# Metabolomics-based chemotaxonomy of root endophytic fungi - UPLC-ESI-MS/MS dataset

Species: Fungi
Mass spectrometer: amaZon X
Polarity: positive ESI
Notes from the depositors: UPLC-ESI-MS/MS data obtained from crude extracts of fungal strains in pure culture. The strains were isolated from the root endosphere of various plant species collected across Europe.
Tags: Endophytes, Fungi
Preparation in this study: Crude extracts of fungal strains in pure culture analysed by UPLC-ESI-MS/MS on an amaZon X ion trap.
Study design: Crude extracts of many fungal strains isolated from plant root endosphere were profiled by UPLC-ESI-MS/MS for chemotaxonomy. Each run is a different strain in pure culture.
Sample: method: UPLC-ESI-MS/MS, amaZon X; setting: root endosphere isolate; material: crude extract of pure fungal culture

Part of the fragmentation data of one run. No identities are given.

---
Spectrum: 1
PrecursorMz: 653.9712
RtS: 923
x: [317.176, 373.251, 318.162, 374.243, 371.263, 319.209, 313.195, 479.307, 372.277, 609.277, 329.008, 463.309, 283.305, 375.212]
height: [100, 38, 16, 13, 9, 5, 4, 4, 4, 4, 3, 3, 3, 3]

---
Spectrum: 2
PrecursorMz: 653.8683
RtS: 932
x: [317.148, 373.184, 371.232, 315.111, 635.364, 318.168, 375.183, 634.456, 636.590, 319.202, 616.319, 313.229, 535.241, 383.279]
height: [100, 57, 36, 34, 22, 16, 13, 9, 9, 9, 9, 8, 7, 7]

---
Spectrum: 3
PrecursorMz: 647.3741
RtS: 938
x: [518.393, 559.361, 629.422, 630.416, 517.360, 560.349, 545.389, 519.370, 627.415, 535.432, 546.400, 333.219, 389.235, 433.307]
height: [100, 96, 89, 58, 53, 37, 35, 32, 18, 17, 16, 15, 15, 14]

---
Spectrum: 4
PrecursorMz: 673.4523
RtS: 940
x: [543.354, 655.424, 544.350, 585.350, 656.445, 561.375, 519.340, 542.347, 586.307, 449.261, 389.189, 501.411, 562.416, 335.181]
height: [100, 73, 65, 57, 34, 23, 21, 19, 13, 12, 12, 10, 10, 10]

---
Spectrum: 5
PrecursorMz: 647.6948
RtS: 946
x: [518.366, 559.364, 629.441, 630.427, 519.360, 517.377, 560.345, 335.183, 391.225, 627.450, 535.346, 631.412, 547.378, 477.380]
height: [100, 75, 69, 45, 34, 28, 27, 25, 23, 12, 12, 11, 9, 8]

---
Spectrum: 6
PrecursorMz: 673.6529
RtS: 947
x: [544.393, 655.462, 585.378, 656.439, 653.428, 543.374, 561.356, 545.350, 335.171, 586.384, 391.262, 654.468, 533.370, 333.170]
height: [100, 90, 67, 53, 40, 40, 33, 32, 27, 26, 18, 17, 16, 13]

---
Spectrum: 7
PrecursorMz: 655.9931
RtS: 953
x: [319.181, 375.234, 320.187, 317.157, 376.198, 377.231, 637.488, 474.303, 321.182, 610.549, 373.206, 625.211, 383.116, 546.675]
height: [100, 46, 13, 11, 7, 5, 2, 2, 2, 2, 1, 1, 1, 1]

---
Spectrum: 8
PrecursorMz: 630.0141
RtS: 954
x: [433.262, 291.144, 319.216, 317.172, 375.238, 347.127, 434.245, 613.315, 373.180, 376.293, 320.174, 376.990, 595.392, 292.352]
height: [100, 23, 21, 11, 10, 8, 8, 7, 3, 3, 2, 2, 2, 2]

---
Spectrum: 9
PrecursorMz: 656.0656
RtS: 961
x: [319.171, 317.200, 375.241, 373.194, 318.134, 376.235, 371.142, 377.180, 374.199, 545.294, 319.900, 337.299, 639.453, 412.307]
height: [100, 86, 50, 35, 12, 10, 4, 4, 4, 4, 3, 3, 3, 3]

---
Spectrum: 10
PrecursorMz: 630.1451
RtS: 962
x: [317.167, 373.208, 433.263, 319.235, 375.335, 374.203, 318.163, 301.193, 291.140, 611.489, 613.383, 434.307, 289.052, 500.428]
height: [100, 58, 37, 20, 19, 15, 13, 12, 12, 9, 6, 5, 4, 4]

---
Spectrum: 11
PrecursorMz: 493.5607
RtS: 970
x: [381.204, 475.445, 382.221, 296.272, 393.108, 264.257, 325.101, 474.440, 476.553, 402.429, 442.411, 394.400, 324.334, 413.149]
height: [100, 23, 18, 17, 14, 13, 13, 13, 11, 10, 9, 8, 8, 8]

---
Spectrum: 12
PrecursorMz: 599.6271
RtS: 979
x: [317.179, 581.385, 318.206, 499.322, 500.284, 371.248, 299.112, 562.300, 382.461, 580.222, 568.397, 582.624, 395.242, 555.195]
height: [100, 35, 30, 30, 19, 18, 16, 14, 13, 11, 11, 10, 10, 10]

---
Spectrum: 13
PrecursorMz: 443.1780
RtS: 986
x: [186.172, 300.183, 424.355, 261.072, 282.290, 187.196, 311.258, 373.220, 283.219, 425.312, 398.286, 370.182, 301.197, 277.181]
height: [100, 29, 18, 16, 9, 9, 7, 5, 4, 4, 3, 3, 3, 3]

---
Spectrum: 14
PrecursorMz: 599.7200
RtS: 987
x: [317.195, 565.467, 504.312, 499.353, 318.304, 582.333, 371.193, 581.271, 507.416, 311.055, 395.182, 412.991, 583.516, 569.294]
height: [100, 87, 40, 31, 31, 30, 29, 28, 26, 25, 23, 23, 23, 22]

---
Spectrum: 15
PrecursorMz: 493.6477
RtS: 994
x: [270.271, 271.295, 149.126, 298.297, 419.293, 242.285, 475.359, 447.221, 381.089, 339.238, 311.109, 265.239, 483.149, 265.056]
height: [100, 21, 18, 16, 16, 15, 14, 13, 10, 10, 10, 10, 7, 7]

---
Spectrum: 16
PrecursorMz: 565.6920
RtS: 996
x: [435.189, 436.172, 547.345, 548.260, 337.150, 437.259, 423.271, 393.128, 424.187, 251.098, 194.992, 375.271, 379.254, 223.039]
height: [100, 23, 18, 6, 5, 5, 4, 4, 3, 3, 2, 2, 2, 2]

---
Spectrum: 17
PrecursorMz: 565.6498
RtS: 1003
x: [435.200, 436.196, 547.367, 437.154, 549.261, 548.336, 393.158, 519.328, 423.230, 194.979, 546.614, 394.306, 319.221, 434.234]
height: [100, 22, 12, 6, 5, 4, 4, 3, 2, 2, 2, 2, 2, 2]

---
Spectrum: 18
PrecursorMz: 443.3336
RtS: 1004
x: [186.143, 300.180, 282.252, 424.403, 301.245, 261.074, 187.124, 424.161, 283.239, 408.224, 406.358, 385.335, 265.234, 344.161]
height: [100, 24, 16, 14, 12, 12, 7, 4, 4, 4, 4, 4, 3, 3]

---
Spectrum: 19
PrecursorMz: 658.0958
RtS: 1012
x: [319.198, 375.250, 320.198, 376.255, 377.268, 321.177, 599.280, 639.487, 565.502, 339.175, 560.297, 616.928, 623.454, 403.018]
height: [100, 27, 17, 8, 5, 4, 2, 2, 1, 1, 1, 1, 1, 1]

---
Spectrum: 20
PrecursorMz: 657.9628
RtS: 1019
x: [319.188, 375.209, 320.211, 376.209, 487.171, 639.420, 501.320, 641.383, 321.213, 431.298, 640.299, 339.274, 604.710]
height: [100, 51, 21, 11, 3, 3, 3, 2, 2, 2, 2, 1, 1]

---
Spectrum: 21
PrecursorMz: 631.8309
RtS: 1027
x: [319.189, 375.214, 376.277, 320.145, 622.897, 613.404, 378.199, 587.363, 480.323, 614.391, 347.177, 377.207, 336.142, 615.296]
height: [100, 42, 11, 9, 3, 2, 2, 2, 2, 2, 2, 2, 2, 2]

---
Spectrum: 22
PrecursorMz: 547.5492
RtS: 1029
x: [375.194, 319.189, 378.991, 376.224, 320.231, 393.144, 529.042, 292.175, 349.173, 502.199, 529.403, 462.273, 505.202, 531.198]
height: [100, 99, 23, 16, 10, 10, 10, 10, 9, 8, 8, 8, 8, 8]

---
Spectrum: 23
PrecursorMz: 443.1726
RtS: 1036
x: [186.174, 300.288, 424.404, 282.269, 261.143, 187.230, 406.501, 301.300, 374.988, 425.075, 395.213, 373.113, 311.257, 324.307]
height: [100, 21, 15, 11, 11, 10, 7, 7, 4, 4, 4, 3, 3, 3]

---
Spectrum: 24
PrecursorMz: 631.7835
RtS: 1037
x: [319.170, 613.368, 375.284, 615.321, 587.270, 614.353, 376.306, 437.210, 226.910, 561.304, 461.228, 462.841, 605.180, 446.126]
height: [100, 64, 53, 40, 36, 36, 33, 24, 19, 18, 17, 16, 15, 15]

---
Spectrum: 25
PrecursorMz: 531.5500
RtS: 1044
x: [349.166, 362.755, 194.997, 515.280, 226.951, 485.335, 472.930, 250.999, 514.379, 431.384, 217.193, 486.413, 522.147, 484.491]
height: [100, 85, 58, 31, 29, 26, 21, 20, 19, 18, 18, 17, 17, 16]

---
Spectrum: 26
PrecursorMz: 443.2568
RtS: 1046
x: [186.183, 300.242, 424.356, 282.297, 425.363, 406.410, 261.051, 301.284, 423.510, 415.280, 397.245, 309.187, 420.772, 311.295]
height: [100, 31, 14, 12, 11, 9, 8, 7, 6, 5, 5, 4, 3, 3]

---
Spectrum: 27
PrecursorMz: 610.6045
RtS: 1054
x: [354.991, 355.979, 268.919, 357.014, 284.961, 269.938, 270.936, 414.935, 285.949, 298.983, 371.099, 272.867]
height: [100, 25, 13, 13, 6, 4, 3, 2, 2, 2, 1, 1]

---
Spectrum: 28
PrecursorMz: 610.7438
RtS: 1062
x: [355.004, 356.012, 268.921, 357.016, 284.931, 467.388, 269.900, 371.032, 270.929, 283.268, 437.290, 266.917, 373.798, 468.407]
height: [100, 25, 11, 10, 8, 4, 3, 3, 3, 3, 2, 2, 2, 2]

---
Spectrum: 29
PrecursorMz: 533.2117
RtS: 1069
x: [531.367, 195.082, 251.126, 349.166, 515.192, 494.670, 488.446, 517.551, 412.962, 366.702, 451.834, 516.086, 401.164, 196.059]
height: [100, 100, 62, 36, 32, 28, 25, 20, 20, 18, 18, 18, 17, 17]

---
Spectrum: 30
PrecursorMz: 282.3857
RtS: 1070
x: [247.206, 265.212, 263.163, 248.181, 149.154, 163.089, 135.072, 151.094, 109.113, 245.169, 165.133, 266.111, 123.082, 181.072]
height: [100, 86, 21, 18, 15, 15, 13, 12, 12, 11, 10, 9, 9, 8]

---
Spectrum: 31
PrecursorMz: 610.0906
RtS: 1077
x: [355.042, 356.021, 268.952, 467.317, 590.425, 283.176, 592.478, 591.140, 593.384, 480.013, 339.991, 269.875, 487.074, 285.244]
height: [100, 51, 41, 33, 24, 24, 24, 17, 17, 16, 16, 14, 13, 13]

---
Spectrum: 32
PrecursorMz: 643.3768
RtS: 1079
x: [283.293, 284.198, 361.261, 339.271, 598.200, 641.426, 624.474, 599.130, 620.743, 623.313, 621.635, 633.694, 619.741, 614.428]
height: [100, 69, 54, 51, 49, 48, 46, 43, 37, 37, 37, 36, 35, 34]

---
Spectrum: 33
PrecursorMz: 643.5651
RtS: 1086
x: [626.397, 339.198, 284.328, 621.202, 625.724, 361.272, 641.464, 471.277, 625.097, 625.360, 521.124, 629.053, 630.649, 630.460]
height: [100, 97, 71, 59, 57, 55, 49, 40, 40, 35, 34, 34, 33, 33]

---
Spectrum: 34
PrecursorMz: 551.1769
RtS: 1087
x: [533.389, 529.054, 532.388, 532.860, 509.845, 299.330, 534.117, 530.241, 522.258, 538.551, 467.209, 226.260, 488.524, 328.326]
height: [100, 69, 63, 45, 41, 40, 38, 35, 32, 32, 30, 30, 28, 28]

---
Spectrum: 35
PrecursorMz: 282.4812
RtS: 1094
x: [247.183, 265.217, 109.121, 135.065, 163.166, 248.163, 266.175, 165.075, 177.052, 191.124, 205.085, 155.141, 121.079, 156.081]
height: [100, 72, 27, 27, 25, 24, 15, 12, 11, 9, 7, 7, 7, 6]

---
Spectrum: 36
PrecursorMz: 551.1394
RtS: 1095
x: [533.198, 428.224, 534.425, 393.124, 532.436, 541.847, 346.147, 288.215, 281.240, 540.241, 523.153, 486.212, 468.116, 195.053]
height: [100, 26, 23, 19, 19, 17, 16, 15, 15, 15, 15, 14, 14, 14]

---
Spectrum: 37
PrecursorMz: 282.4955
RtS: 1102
x: [247.221, 265.223, 248.219, 149.156, 163.181, 177.092, 151.148, 135.077, 259.866, 266.260, 191.140, 125.107, 156.162, 123.091]
height: [100, 82, 22, 16, 16, 12, 11, 9, 9, 7, 6, 6, 6, 5]

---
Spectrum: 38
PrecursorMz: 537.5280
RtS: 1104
x: [522.460, 518.234, 497.755, 440.137, 511.756, 342.991, 466.835, 520.075, 459.096, 508.710, 489.979, 463.115, 424.209, 461.904]
height: [100, 89, 59, 52, 50, 47, 45, 39, 39, 38, 37, 36, 35, 35]

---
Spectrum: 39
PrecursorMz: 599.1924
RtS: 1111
x: [582.519, 551.982, 586.814, 577.489, 529.803, 545.074, 455.146, 372.460, 565.714, 518.490, 524.025, 499.071, 574.536, 582.127]
height: [100, 75, 58, 57, 51, 49, 45, 43, 37, 36, 36, 36, 35, 34]

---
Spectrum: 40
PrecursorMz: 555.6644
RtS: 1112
x: [534.898, 449.121, 509.118, 537.525, 298.210, 539.445, 509.898, 498.460, 518.651, 525.345, 546.181, 425.178, 456.046, 545.457]
height: [100, 77, 74, 74, 67, 66, 61, 59, 59, 55, 55, 52, 51, 47]

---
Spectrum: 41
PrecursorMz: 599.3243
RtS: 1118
x: [582.422, 555.180, 581.946, 590.554, 510.584, 577.198, 498.946, 589.055, 586.742, 571.867, 500.960, 535.397, 568.156, 521.241]
height: [100, 82, 61, 57, 54, 45, 44, 43, 42, 40, 38, 36, 34, 31]

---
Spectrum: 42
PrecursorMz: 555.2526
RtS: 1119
x: [546.959, 455.108, 426.241, 516.554, 496.116, 538.401, 531.205, 537.266, 510.119, 546.085, 513.132, 525.683, 496.926, 538.131]
height: [100, 86, 86, 79, 78, 73, 70, 70, 63, 62, 59, 59, 58, 55]

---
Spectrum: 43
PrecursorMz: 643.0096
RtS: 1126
x: [620.929, 550.931, 576.053, 546.169, 597.765, 542.022, 409.803, 313.267, 512.616, 567.616, 552.896, 552.003, 595.755, 635.897]
height: [100, 99, 57, 56, 56, 48, 45, 43, 41, 38, 37, 36, 35, 35]

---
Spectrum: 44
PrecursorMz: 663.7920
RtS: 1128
x: [607.357, 551.272, 552.259, 549.251, 496.236, 608.305, 643.257, 616.979, 564.731, 619.798, 336.996, 608.722, 553.341, 495.099]
height: [100, 65, 26, 24, 22, 14, 14, 12, 9, 8, 8, 8, 8, 8]

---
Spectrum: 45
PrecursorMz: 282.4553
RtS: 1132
x: [247.160, 265.199, 248.185, 191.107, 149.063, 135.088, 163.135, 264.164, 165.046, 151.063, 212.146, 198.113, 128.087, 177.174]
height: [100, 92, 22, 19, 18, 18, 14, 13, 11, 11, 10, 9, 9, 8]

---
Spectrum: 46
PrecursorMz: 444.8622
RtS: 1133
x: [345.848, 399.080, 398.048, 398.769, 365.704, 344.962, 366.148, 365.107, 367.163, 364.812, 421.856, 397.280, 396.748, 346.898]
height: [100, 44, 35, 31, 31, 27, 22, 18, 15, 15, 15, 14, 12, 12]

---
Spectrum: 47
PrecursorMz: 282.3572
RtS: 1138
x: [247.214, 265.245, 248.188, 135.065, 177.127, 266.201, 165.072, 245.218, 149.102, 264.248, 264.806, 123.135, 109.052, 139.121]
height: [100, 59, 22, 18, 13, 12, 11, 11, 11, 11, 9, 9, 8, 7]

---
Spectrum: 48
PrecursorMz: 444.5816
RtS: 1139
x: [345.850, 398.973, 398.039, 365.954, 399.224, 310.162, 363.769, 400.091, 366.420, 364.100, 364.848, 397.109, 368.804, 366.892]
height: [100, 70, 65, 61, 46, 46, 40, 34, 34, 32, 32, 29, 26, 26]

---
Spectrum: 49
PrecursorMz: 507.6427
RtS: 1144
x: [489.137, 460.841, 425.397, 432.429, 373.272, 418.089, 392.272, 490.241, 409.272, 483.803, 484.469, 452.117, 165.084, 453.428]
height: [100, 61, 48, 40, 35, 32, 31, 28, 27, 23, 22, 20, 19, 17]

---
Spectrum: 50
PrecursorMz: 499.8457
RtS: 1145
x: [481.309, 475.662, 479.272, 435.959, 295.147, 494.212, 472.659, 241.178, 442.959, 235.053, 429.209, 495.772, 373.335, 483.326]
height: [100, 58, 55, 55, 52, 43, 41, 39, 38, 38, 35, 34, 34, 33]

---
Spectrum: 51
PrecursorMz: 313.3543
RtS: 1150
x: [109.117, 267.068, 295.149, 239.240, 296.318, 257.258, 231.202, 139.161, 124.053, 221.046, 163.116, 294.772, 298.116, 229.116]
height: [100, 80, 75, 67, 66, 51, 41, 41, 35, 33, 32, 32, 28, 22]

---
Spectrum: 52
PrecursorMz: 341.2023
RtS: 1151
x: [267.115, 137.142, 322.964, 305.303, 285.169, 175.991, 286.305, 199.189, 153.022, 265.121, 227.025, 312.116, 292.022, 101.135]
height: [100, 79, 77, 76, 69, 56, 54, 51, 47, 43, 42, 41, 41, 39]

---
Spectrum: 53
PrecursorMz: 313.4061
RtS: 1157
x: [257.058, 239.237, 227.166, 295.096, 258.121, 124.928, 296.247, 277.144, 221.991, 121.050, 137.114, 123.138, 254.209, 238.147]
height: [100, 90, 62, 50, 47, 42, 40, 39, 36, 34, 34, 33, 28, 28]

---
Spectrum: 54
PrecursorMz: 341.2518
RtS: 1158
x: [267.114, 111.138, 285.125, 187.116, 322.058, 129.020, 102.959, 324.272, 325.148, 123.053, 182.991, 167.024, 332.241, 285.335]
height: [100, 83, 54, 48, 47, 43, 37, 35, 34, 33, 32, 29, 26, 26]
